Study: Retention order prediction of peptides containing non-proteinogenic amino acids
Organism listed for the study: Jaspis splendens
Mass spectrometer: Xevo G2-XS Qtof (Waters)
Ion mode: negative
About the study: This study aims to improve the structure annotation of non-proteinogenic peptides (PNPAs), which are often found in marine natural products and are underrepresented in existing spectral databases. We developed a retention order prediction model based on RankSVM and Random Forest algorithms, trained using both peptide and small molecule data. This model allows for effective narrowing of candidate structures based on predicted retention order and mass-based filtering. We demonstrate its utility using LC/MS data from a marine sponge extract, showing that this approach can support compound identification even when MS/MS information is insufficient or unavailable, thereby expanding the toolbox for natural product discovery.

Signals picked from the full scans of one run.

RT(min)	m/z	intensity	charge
4.59	116.931	3.7e2	-
4.59	448.975	2.6e2	-
4.59	333.054	3.1e2	-
4.59	448.996	3.0e2	-
4.60	195.070	6.6e2	-
4.60	164.045	3.3e2	-
4.61	347.053	5.8e2	-
4.61	299.022	5.1e2	-
4.61	348.042	4.3e2	-
4.61	333.061	2.9e2	-
4.61	317.034	2.8e2	-
4.61	119.052	3.4e2	-
4.61	448.982	3.4e2	-
4.62	351.066	4.3e2	-
4.63	329.031	6.1e2	-
4.63	384.004	4.7e2	-
4.63	699.117	5.1e2	-
4.63	345.038	2.7e2	-
4.63	699.101	3.1e2	-
4.64	299.028	3.4e2	-
4.64	448.988	2.9e2	-
4.64	264.965	2.7e2	-
4.64	351.062	3.9e2	1
4.64	515.092	3.2e2	-
4.64	299.019	5.1e2	-
4.64	301.042	3.9e2	-
4.65	568.029	2.7e2	-
4.65	300.024	2.6e2	-
4.65	329.038	5.1e2	-
4.65	348.043	4.3e2	-
4.65	333.052	3.7e2	-
4.65	220.140	2.6e2	-
4.66	384.000	4.1e2	-
4.66	309.961	3.3e2	-
4.66	473.169	3.8e2	-
4.66	365.054	2.6e2	-
4.66	699.126	5.5e2	-
4.66	351.058	3.0e2	-
4.66	448.988	2.7e2	-
4.66	329.031	6.1e2	-
4.67	307.102	3.0e2	-
4.67	119.050	2.8e2	-
4.67	457.176	5.7e2	-
4.68	504.204	2.6e2	-
4.68	504.184	6.0e2	1
4.68	116.927	4.4e2	-
4.68	457.169	4.2e2	1
4.68	159.104	2.6e2	-
4.68	333.055	3.8e2	-
4.71	317.032	3.5e2	-
4.71	301.042	2.7e2	-
4.71	177.024	2.6e2	-
4.71	329.034	6.5e2	-
4.71	347.053	6.1e2	-
4.71	607.079	5.3e2	1
4.72	504.178	3.0e2	-
4.72	329.029	4.8e2	-
4.73	329.024	3.7e2	-
4.73	448.970	3.5e2	-
4.73	329.034	6.9e2	-
4.74	299.020	7.5e2	-
4.74	475.090	5.6e2	1
4.74	448.989	3.0e2	-
4.74	163.040	6.7e2	-
4.74	448.978	3.4e2	-
4.75	329.031	5.5e2	-
4.75	345.022	3.4e2	-
4.75	351.059	2.9e2	-
4.76	116.930	4.2e2	-
4.76	699.130	4.5e2	-
4.76	591.146	3.8e2	-
4.76	409.085	2.8e2	-
4.77	329.036	5.8e2	-
4.77	187.095	3.2e2	-
4.77	116.932	3.2e2	-
4.77	351.064	5.2e2	-
4.78	116.927	4.2e2	-
4.78	699.118	4.2e2	1
4.79	187.100	6.5e2	-
4.79	332.065	3.6e2	-
4.79	348.064	3.0e2	-
4.79	187.096	3.9e2	-
4.79	377.060	3.9e2	-
4.79	493.987	3.0e2	-
4.79	347.054	4.1e2	-
4.80	163.037	5.2e2	-
4.80	699.129	3.9e2	-
4.80	300.022	2.7e2	-
4.80	178.999	2.6e2	-
4.81	187.101	3.1e2	-
4.81	163.042	5.1e2	-
4.81	448.990	4.2e2	-
4.81	537.107	2.6e2	-
4.82	375.159	3.4e2	-
4.82	605.168	3.0e2	1
4.82	351.054	3.4e2	-
4.82	605.179	4.4e2	-
4.82	187.094	2.8e2	-
4.82	163.038	4.3e2	-
4.83	699.130	4.5e2	-
4.83	299.019	6.3e2	-
4.83	301.042	2.6e2	-
4.83	301.033	5.1e2	-
4.83	448.980	3.4e2	-
4.84	116.930	5.4e2	1
4.84	329.029	5.1e2	-
4.84	589.071	3.0e2	-
4.84	493.976	2.8e2	-
4.84	475.089	3.2e2	-
4.84	348.054	5.9e2	-
4.84	351.062	4.4e2	-
4.85	605.173	5.8e2	-
4.85	329.026	4.2e2	-
4.85	605.187	3.8e2	-
4.85	317.032	2.7e2	-
4.86	333.051	3.0e2	-
4.87	605.160	2.7e2	-
4.87	329.030	7.0e2	-
4.87	178.996	2.6e2	-
4.88	365.057	3.9e2	-
4.88	348.048	7.4e2	-
4.88	301.039	7.1e2	-
4.89	329.031	5.5e2	-
4.89	301.025	3.3e2	-
4.89	351.066	3.5e2	-
4.89	163.039	2.9e2	-
4.90	301.030	3.9e2	-
4.90	699.122	3.7e2	-
4.90	317.026	3.5e2	-
4.90	448.980	3.5e2	-
4.91	699.128	2.8e2	-
4.92	351.074	3.0e2	-
4.92	300.020	4.0e2	-
4.92	348.050	7.1e2	-
4.92	347.029	3.4e2	-
4.92	163.039	3.4e2	-
4.92	377.051	4.4e2	-
4.93	263.021	3.3e2	-
4.93	300.040	6.1e2	-
4.93	271.022	2.8e2	-
4.93	508.986	3.4e2	-
4.93	576.128	6.6e2	-
4.93	939.214	3.1e2	-
4.93	715.157	2.7e2	-
4.93	663.097	3.6e2	-
4.93	730.173	3.4e2	-
4.94	714.136	7.2e2	1
4.94	334.057	3.7e2	-
4.94	330.048	3.3e2	-
4.94	377.065	3.1e2	-
4.94	714.173	3.0e2	-
4.94	317.032	3.2e2	-
4.94	395.064	5.9e2	-
4.94	576.117	4.2e2	-
4.94	681.125	6.2e2	-
4.94	346.029	3.7e2	-
4.94	816.056	3.0e2	-
4.95	663.113	5.7e2	1
4.95	271.026	5.5e2	-
4.95	781.080	6.1e2	-
4.95	696.124	4.4e2	-
4.95	366.079	4.1e2	-
4.95	853.042	2.7e2	-
4.95	605.164	6.4e2	1
4.95	287.060	3.2e2	-
4.95	696.146	3.1e2	-
4.95	429.019	3.0e2	-
4.95	377.076	3.1e2	-
4.95	348.047	6.2e2	-
4.95	681.116	5.9e2	-
4.95	1144.128	4.0e2	-
4.95	725.133	3.4e2	1
4.95	302.041	3.0e2	-
4.95	365.049	3.0e2	-
4.96	781.054	3.0e2	-
4.96	380.071	5.0e2	-
4.96	395.054	4.5e2	-
4.96	317.029	3.6e2	-
4.96	726.156	3.2e2	-
4.96	395.070	6.7e2	-
4.96	663.089	3.8e2	-
4.96	576.125	2.8e2	-
4.96	743.147	2.7e2	-
4.96	116.926	7.4e2	-
4.96	1112.134	3.4e2	-
4.96	263.022	3.1e2	-
4.97	695.147	7.1e2	-
4.97	1144.163	5.5e2	1
4.97	345.054	2.7e2	-
4.97	781.067	5.6e2	-
4.97	462.990	5.6e2	-
4.97	575.111	4.7e2	-
4.97	334.050	4.4e2	-
4.97	664.113	3.2e2	-
4.97	855.026	2.6e2	-
4.97	507.999	5.8e2	-
4.97	1145.143	4.3e2	-
4.97	605.187	4.9e2	-
4.97	378.059	3.2e2	-
4.98	334.057	4.5e2	-
4.98	714.148	3.6e2	-
4.98	366.075	2.7e2	-
4.98	348.053	4.5e2	-
4.98	350.058	3.8e2	-
4.98	395.076	3.7e2	-
4.98	348.042	3.2e2	-
4.99	729.181	4.5e2	-
4.99	606.177	2.7e2	-
4.99	107.013	2.6e2	-
4.99	212.030	6.2e2	-
4.99	507.992	6.0e2	-
4.99	395.066	4.7e2	-
4.99	347.042	7.2e2	-
5.00	183.032	3.0e2	-
5.00	780.071	2.6e2	-
5.00	212.027	6.0e2	-
5.01	212.031	6.9e2	-
5.01	183.029	3.3e2	-
5.01	377.056	3.2e2	-
5.01	413.175	2.9e2	-
5.01	330.042	2.8e2	-
5.01	507.990	2.8e2	-
5.02	116.930	5.3e2	-
5.02	413.183	5.0e2	-
5.02	301.036	7.1e2	-
5.03	347.038	2.6e2	-
5.03	362.055	4.0e2	-
5.03	413.177	3.5e2	-
5.03	302.041	2.6e2	-
5.03	413.187	5.0e2	-
5.03	151.010	4.3e2	-
5.04	301.038	7.5e2	-
5.04	349.059	5.1e2	-
5.04	473.166	6.5e2	-
5.05	159.103	3.7e2	-
5.05	362.064	4.2e2	-
5.06	317.025	3.4e2	-
5.06	473.157	2.8e2	-
5.07	301.032	4.0e2	-
5.08	361.053	4.2e2	-
5.08	405.184	3.0e2	-
5.09	116.929	4.8e2	-
5.09	283.046	3.2e2	-
5.09	301.037	6.8e2	-
5.09	363.072	5.4e2	-
5.11	349.055	3.3e2	-
5.11	363.087	2.6e2	-
5.12	163.043	3.5e2	-
5.12	363.074	5.4e2	-
5.12	145.933	3.4e2	-
5.12	283.048	3.4e2	-
5.12	301.026	2.8e2	-
5.13	116.934	4.1e2	-
5.13	349.060	3.7e2	1
5.14	317.034	2.8e2	-
5.15	300.031	2.9e2	-
5.17	331.041	5.5e2	-
5.17	317.038	2.7e2	-
5.19	163.040	3.2e2	-
5.19	299.023	3.3e2	-
5.20	631.976	6.0e2	-
5.20	633.979	5.7e2	-
5.20	443.978	2.6e2	-
5.20	631.988	5.3e2	-
5.20	398.985	5.0e2	-
5.20	631.962	4.0e2	-
5.22	302.042	4.2e2	-
5.23	388.038	3.1e2	-
5.23	1039.211	3.1e2	-
5.23	861.110	2.9e2	-
5.23	1066.147	6.0e2	-
5.23	400.985	3.3e2	-
5.23	851.060	5.3e2	-
5.23	814.091	7.4e2	1
5.23	852.060	7.0e2	-
5.23	299.018	5.6e2	1
5.23	268.038	5.3e2	-
5.23	352.966	4.9e2	-
5.23	353.976	4.3e2	-
5.23	254.144	3.0e2	-
5.23	505.108	2.7e2	-
5.24	169.017	3.3e2	-
5.24	607.025	6.1e2	-
5.24	608.048	5.5e2	1
5.24	652.033	4.0e2	-
5.24	814.074	3.4e2	2
5.24	268.033	3.2e2	-
5.24	860.123	2.6e2	-
5.24	762.163	4.8e2	-
5.24	852.075	3.6e2	-
5.24	349.057	4.6e2	-
5.24	270.042	2.7e2	-
5.25	283.028	5.7e2	-
5.25	888.193	2.6e2	-
5.25	241.051	7.0e2	-
5.25	509.127	4.9e2	-
5.25	862.089	2.9e2	-
5.25	284.030	2.6e2	-
5.25	381.978	3.3e2	-
5.25	285.039	2.8e2	-
5.25	331.049	6.8e2	-
5.25	761.663	5.9e2	-
5.25	270.048	5.0e2	-
5.25	1071.133	4.0e2	-
5.25	1071.176	3.3e2	-
5.26	814.088	5.2e2	-
5.26	398.988	4.3e2	-
5.26	1041.218	2.8e2	-
5.26	1039.172	5.3e2	-
5.26	353.987	5.0e2	-
5.26	354.979	3.4e2	-
5.26	179.005	2.8e2	-
5.26	353.974	5.0e2	-
5.26	852.050	4.8e2	-
5.26	1066.160	4.3e2	1
5.26	267.037	3.6e2	-
5.26	252.058	3.3e2	-
5.26	1039.208	5.7e2	1
5.26	814.594	3.4e2	1
5.27	762.187	7.1e2	-
5.27	398.996	2.8e2	-
5.27	116.926	6.3e2	-
5.27	761.671	4.5e2	-
5.27	762.160	2.7e2	-
5.28	241.052	6.0e2	-
5.28	861.093	3.6e2	-
5.28	505.100	2.7e2	-
5.28	508.133	5.6e2	-
5.28	331.042	4.4e2	-
5.28	633.974	4.4e2	-
5.28	861.061	2.6e2	-
5.28	652.041	4.4e2	-
5.28	1039.189	4.2e2	-
5.28	398.973	3.6e2	-
5.28	1041.195	3.3e2	-
5.28	1039.215	3.7e2	-
5.28	634.981	3.5e2	1
5.28	239.029	3.5e2	-
5.28	590.051	5.7e2	-
5.28	317.036	4.8e2	-
5.28	631.991	3.9e2	-
5.28	443.977	3.9e2	-
5.28	633.961	3.3e2	1
5.29	853.073	4.9e2	-
5.29	299.019	3.1e2	-
5.29	352.993	4.9e2	-
5.29	607.066	3.0e2	-
5.30	317.042	2.8e2	-
5.30	317.031	4.4e2	-
5.30	331.051	5.2e2	-
5.31	591.152	6.8e2	-
5.31	331.044	3.9e2	-
5.31	850.056	3.8e2	-
5.32	317.024	3.6e2	-
5.32	591.166	3.4e2	-
5.32	116.928	4.6e2	-
5.34	317.039	6.9e2	-
5.35	255.072	4.4e2	-
5.36	299.021	4.5e2	-
5.36	349.063	2.7e2	-
5.36	331.043	3.4e2	-
5.36	255.054	4.7e2	-
5.36	331.052	4.6e2	-
5.37	463.090	4.2e2	-
5.37	549.066	3.0e2	-
5.37	407.201	4.9e2	-
5.37	116.928	4.9e2	-
5.37	318.030	2.8e2	-
5.38	255.065	7.1e2	1
5.38	255.054	3.4e2	-
5.38	407.192	5.8e2	-
5.38	116.925	3.9e2	-
5.40	407.190	5.3e2	-
5.40	191.006	3.4e2	-
5.40	116.932	5.4e2	-
5.40	589.085	4.3e2	-
5.41	407.204	5.2e2	-
5.41	590.077	3.1e2	-
5.42	169.022	4.8e2	-
5.42	318.041	4.6e2	-
5.43	621.086	3.1e2	1
5.43	400.959	3.4e2	-
5.43	163.002	4.5e2	-
5.44	590.057	3.9e2	-
5.44	273.045	3.0e2	-
5.44	109.038	2.9e2	-
5.44	180.004	3.7e2	-
5.44	651.074	5.4e2	1
5.44	400.962	4.5e2	-
5.44	621.110	3.5e2	-
5.44	589.052	4.3e2	-
5.44	656.990	3.3e2	-
5.44	181.013	4.5e2	-
5.44	191.010	4.1e2	-
5.44	319.045	3.3e2	-
5.44	304.040	2.9e2	-
5.45	621.101	4.8e2	-
5.45	162.998	4.2e2	-
5.45	289.041	2.6e2	-
5.45	316.017	4.7e2	-
